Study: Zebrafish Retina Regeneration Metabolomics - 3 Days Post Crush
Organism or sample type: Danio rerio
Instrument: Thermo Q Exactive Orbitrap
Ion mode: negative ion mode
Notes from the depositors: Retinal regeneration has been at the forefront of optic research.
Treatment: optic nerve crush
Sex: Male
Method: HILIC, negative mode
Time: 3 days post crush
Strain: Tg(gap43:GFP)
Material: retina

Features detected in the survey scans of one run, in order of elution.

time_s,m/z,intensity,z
371,170.043,1.3e6,1
371,286.061,1.0e6,1
371,127.000,7.4e5,-
371,252.066,6.2e5,-
371,103.039,4.8e5,-
371,390.153,3.7e5,-
371,215.033,3.7e5,-
371,363.141,3.6e5,-
371,276.037,2.3e5,-
371,199.070,1.9e5,-
371,340.968,1.9e5,-
372,143.107,1.4e6,-
372,429.151,1.7e5,-
372,252.047,1.2e5,-
373,443.167,2.2e6,1
373,292.092,1.8e6,1
373,168.077,1.0e6,1
373,166.098,9.4e5,-
373,306.077,4.8e5,-
373,321.119,4.6e5,1
373,385.053,4.1e5,1
373,407.169,2.6e5,-
373,374.095,2.3e5,-
373,308.066,1.8e5,-
373,676.245,1.6e5,-
373,525.170,1.4e5,-
373,295.105,1.1e5,-
374,133.013,1.2e6,-
374,211.085,1.2e6,1
374,402.116,1.1e6,1
374,462.032,8.9e5,1
374,203.104,4.7e5,-
374,273.085,4.2e5,-
374,311.014,3.1e5,-
374,134.894,2.1e5,-
374,308.020,1.8e5,-
374,444.021,1.1e5,-
374,125.899,1.1e5,-
375,295.067,3.9e5,1
375,322.103,3.7e5,1
375,186.103,1.5e5,-
375,268.048,1.3e5,-
376,302.056,3.8e5,-
378,235.046,1.0e5,-
379,252.055,3.2e5,-
380,145.013,1.0e6,-
380,337.078,9.1e5,-
380,226.996,8.9e5,-
380,152.986,7.3e5,-
380,254.016,4.7e5,-
380,430.158,4.3e5,1
380,175.024,3.4e5,-
380,538.190,1.9e5,-
380,335.952,1.9e5,-
380,139.051,1.7e5,-
380,236.005,1.2e5,-
381,167.001,2.1e5,-
381,291.078,1.6e5,-
382,262.990,2.2e6,1
382,217.003,1.4e6,-
382,310.903,1.2e6,-
382,218.067,7.1e5,-
382,235.954,5.2e5,-
382,257.975,4.9e5,-
382,292.892,4.4e5,-
382,340.968,3.8e5,1
382,171.027,3.8e5,-
382,370.870,3.2e5,1
382,292.947,2.9e5,-
382,313.932,2.6e5,-
382,311.902,2.5e5,-
382,201.124,2.3e5,-
382,259.130,2.2e5,-
382,263.990,2.2e5,-
382,314.928,2.0e5,1
382,130.956,1.2e5,-
382,434.862,1.2e5,-
382,392.906,1.1e5,-
383,281.046,5.1e5,-
383,228.994,2.8e5,-
383,234.922,2.8e5,-
383,132.867,2.4e5,-
383,146.965,2.1e5,-
383,290.946,1.8e5,-
383,312.899,1.7e5,-
383,141.013,1.5e5,-
383,134.864,1.4e5,-
383,374.895,1.2e5,-
383,271.941,1.1e5,-
383,287.912,1.0e5,-
384,101.023,8.1e5,-
384,208.986,1.8e5,-
385,431.142,1.7e6,1
385,459.046,1.3e6,1
385,533.137,1.1e6,1
385,426.126,1.0e6,1
385,221.067,8.4e5,1
385,483.134,5.5e5,1
385,683.227,5.5e5,1
385,281.088,4.3e5,-
385,143.034,3.4e5,-
385,423.113,3.1e5,-
385,466.125,2.3e5,-
385,496.180,2.2e5,-
385,387.115,1.9e5,-
385,113.023,1.8e5,-
385,263.078,1.8e5,-
385,441.035,1.5e5,-
385,244.131,1.5e5,-
385,545.174,1.2e5,-
385,196.994,1.1e5,-
385,303.070,1.0e5,-
385,461.152,1.0e5,-
386,416.142,7.3e5,-
386,204.051,2.2e5,-
386,186.038,1.1e5,-
387,460.168,2.0e6,1
387,156.027,1.6e6,-
387,254.982,8.6e5,-
387,247.990,8.4e5,-
387,175.024,6.9e5,-
387,350.861,4.3e5,1
387,233.924,4.0e5,-
387,170.012,3.4e5,-
387,288.910,3.2e5,-
387,171.038,3.1e5,-
387,236.953,2.6e5,-
387,215.065,2.1e5,-
387,209.934,1.8e5,-
387,232.014,1.8e5,-
387,238.031,1.5e5,-
387,249.987,1.3e5,-
387,364.890,1.2e5,-
387,290.894,1.2e5,-
388,292.017,2.1e6,-
388,272.884,1.9e6,-
388,208.934,1.6e6,-
388,195.906,8.4e5,1
388,286.913,7.3e5,-
388,173.957,6.9e5,1
388,210.932,6.7e5,-
388,174.954,4.5e5,-
388,369.994,3.8e5,-
388,273.884,3.2e5,-
388,279.099,2.0e5,-
388,250.985,1.6e5,-
388,265.996,1.6e5,-
388,274.880,1.3e5,-
388,233.979,1.1e5,-
388,264.998,1.1e5,-
388,99.925,1.1e5,-
388,270.889,1.0e5,-
388,268.902,9.9e4,-
389,232.979,1.1e6,-
389,173.009,1.0e6,-
389,130.050,4.3e5,-
389,115.002,3.4e5,-
389,305.065,3.3e5,-
389,119.016,2.8e5,-
389,254.961,2.5e5,-
389,214.039,2.4e5,-
389,259.092,2.4e5,-
389,121.040,1.9e5,-
389,132.066,1.5e5,-
389,189.040,1.3e5,-
389,294.014,1.3e5,-
389,310.079,1.3e5,-
389,149.045,1.0e5,-
389,147.946,1.0e5,-
390,124.006,1.7e6,-
390,154.061,1.5e6,1
390,103.058,1.3e6,1
390,242.052,1.3e6,-
390,256.050,1.1e6,-
390,264.073,9.9e5,-
390,184.059,9.4e5,-
390,200.054,8.4e5,-
390,114.933,8.3e5,-
390,214.048,7.7e5,-
390,84.008,7.0e5,-
390,111.008,6.6e5,-
390,201.981,6.2e5,-
390,223.020,4.0e5,-
390,103.039,3.9e5,-
390,230.115,3.7e5,-
390,173.093,3.7e5,-
390,308.099,3.6e5,-
390,135.029,3.4e5,-
390,279.016,2.8e5,-
390,72.008,2.8e5,-
390,198.044,2.8e5,-
390,293.016,1.9e5,-
390,159.077,1.9e5,-
390,98.024,1.8e5,-
390,281.005,1.7e5,-
390,156.998,1.7e5,-
390,293.177,1.7e5,-
390,266.063,1.6e5,-
390,233.030,1.4e5,-
390,278.018,1.4e5,-
390,260.046,1.3e5,-
391,189.088,2.2e6,-
391,225.062,1.8e6,-
391,165.040,7.0e5,-
391,127.050,6.2e5,-
391,278.982,6.0e5,-
391,192.911,3.4e5,-
391,209.030,2.7e5,-
391,84.044,2.4e5,-
391,196.902,2.0e5,-
391,195.051,2.0e5,-
391,163.024,1.9e5,-
391,125.023,1.6e5,-
391,487.179,1.5e5,-
391,141.018,1.4e5,-
392,283.055,1.4e6,-
392,227.065,1.3e6,1
392,261.073,8.4e5,-
392,128.034,5.8e5,-
392,193.108,3.9e5,-
392,286.103,2.8e5,-
392,107.024,2.1e5,-
392,205.035,1.7e5,-
392,309.069,1.4e5,-
392,395.117,1.2e5,-
393,71.013,1.3e6,-
393,132.029,3.6e5,-
394,256.044,3.9e5,-
394,145.057,2.3e5,-
394,146.024,1.9e5,-
394,196.022,1.5e5,-
395,175.037,2.0e6,1
395,101.060,1.2e6,-
395,342.092,1.0e6,1
395,88.039,8.3e5,-
395,112.039,7.4e5,-
395,274.967,6.4e5,-
395,393.054,4.2e5,-
395,271.972,2.4e5,-
395,366.068,2.0e5,-
395,112.003,1.3e5,-
395,171.019,1.2e5,-
396,143.107,1.6e6,-
396,364.075,4.7e5,-
397,145.058,4.9e5,-
397,173.093,4.5e5,-
397,481.165,2.8e5,-
397,443.149,1.6e5,-
397,329.088,1.3e5,-
397,494.119,1.3e5,-
397,493.121,1.0e5,-
397,261.003,1.0e5,-
398,136.107,1.3e6,-
398,291.132,1.3e6,1
398,128.034,1.1e6,1
398,275.097,1.1e6,-
398,397.005,8.8e5,-
398,232.925,6.4e5,-
398,320.027,6.1e5,1
398,237.080,3.1e5,-
398,273.884,2.9e5,-
398,182.986,2.8e5,-
398,109.049,2.6e5,-
398,272.087,2.5e5,-
398,350.861,2.3e5,-
398,378.995,2.2e5,-
398,447.088,2.1e5,-
398,156.998,1.7e5,-
398,499.219,1.7e5,-
398,383.115,1.4e5,-
398,234.070,1.4e5,-
398,241.050,1.4e5,-
398,243.039,1.3e5,-
398,337.090,1.3e5,-
398,265.021,1.2e5,-
398,185.012,1.2e5,-
399,382.101,2.1e6,1
399,154.062,1.7e6,1
399,272.884,1.5e6,-
399,124.006,1.4e6,-
399,219.099,1.2e6,-
399,196.073,1.0e6,1
399,117.018,9.4e5,-
399,173.009,7.1e5,-
399,278.001,6.4e5,-
399,200.997,5.2e5,-
399,74.015,5.2e5,-
399,292.017,4.8e5,-
399,84.008,4.5e5,-
399,235.954,3.7e5,-
399,244.987,3.6e5,-
399,125.035,2.9e5,-
399,282.011,2.7e5,-
399,283.008,2.6e5,-
399,131.034,2.5e5,-
399,203.033,2.5e5,-
399,85.028,2.2e5,-
399,142.998,2.1e5,-
399,132.923,2.0e5,-
399,76.030,2.0e5,-
399,253.115,1.8e5,-
399,299.073,1.5e5,-
399,108.041,1.3e5,-
399,185.093,1.2e5,-
399,236.953,1.1e5,-
399,181.038,1.0e5,-
401,388.015,2.1e6,1
401,376.137,2.0e6,1
401,115.920,1.4e6,-
401,78.958,1.2e6,-
401,275.089,7.3e5,-
401,256.050,6.7e5,-
401,363.125,6.0e5,1
401,465.992,4.8e5,-
401,254.016,2.6e5,-
401,182.988,2.2e5,-
401,72.008,1.9e5,-
401,161.977,1.9e5,-
401,116.920,1.7e5,-
401,206.970,1.5e5,-
401,203.031,1.3e5,-
401,516.075,1.3e5,-
401,161.009,1.3e5,-
401,286.061,1.1e5,-
401,101.071,1.0e5,-
402,159.077,1.7e6,-
402,136.107,1.3e6,-
402,326.042,8.8e5,-
402,348.024,7.9e5,-
402,429.105,7.2e5,-
402,313.975,5.5e5,-
402,568.206,5.4e5,-
402,210.088,4.9e5,1
402,360.119,4.2e5,-
402,292.081,3.3e5,-
402,330.168,2.8e5,-
402,556.166,2.0e5,-
402,460.017,2.0e5,-
402,296.052,1.9e5,-
402,344.084,1.9e5,-
402,215.046,1.8e5,-
402,140.011,1.8e5,-
402,166.975,1.5e5,-
402,481.999,1.3e5,-
402,320.147,1.2e5,-
403,160.025,1.9e6,-
403,101.023,6.0e5,-
403,134.894,5.0e5,-
403,465.143,4.6e5,-
403,145.065,3.6e5,-
403,145.065,1.7e5,-
403,243.028,1.7e5,-
403,116.034,1.6e5,-
403,271.071,1.1e5,-
404,199.001,5.5e5,-
404,301.081,3.0e5,-
404,216.028,2.6e5,-
404,134.864,1.6e5,-
404,190.035,1.6e5,-
404,266.055,1.5e5,-
404,371.123,1.2e5,-
404,134.865,1.1e5,-
405,282.945,1.4e6,-
405,279.037,1.4e6,-
405,241.020,4.3e5,-
405,112.989,3.1e5,-
405,453.103,2.5e5,-
405,299.011,2.4e5,-
405,110.986,2.2e5,-
405,391.030,1.5e5,-
405,158.045,1.2e5,-
406,244.960,1.4e6,-
406,219.038,1.3e6,-
406,178.884,7.6e5,-
406,182.012,6.2e5,-
406,190.951,4.6e5,-
406,378.935,4.2e5,-
406,356.953,3.2e5,-
406,413.012,3.1e5,-
406,230.044,2.3e5,-
406,110.982,2.2e5,-
406,342.912,1.7e5,-
406,512.910,1.2e5,-
406,490.928,1.1e5,-
406,546.986,1.1e5,-
406,264.935,1.1e5,-
406,212.933,1.1e5,-
406,300.956,1.0e5,-
407,288.889,9.0e5,1
407,196.895,8.0e5,-
407,211.911,7.8e5,1
407,267.940,4.5e5,1
407,285.002,3.8e5,-
407,208.916,3.4e5,-
407,136.891,1.3e5,-
407,193.024,1.2e5,-
407,179.884,1.0e5,-
408,243.063,7.5e5,-
408,284.951,6.5e5,-
408,286.082,5.5e5,-
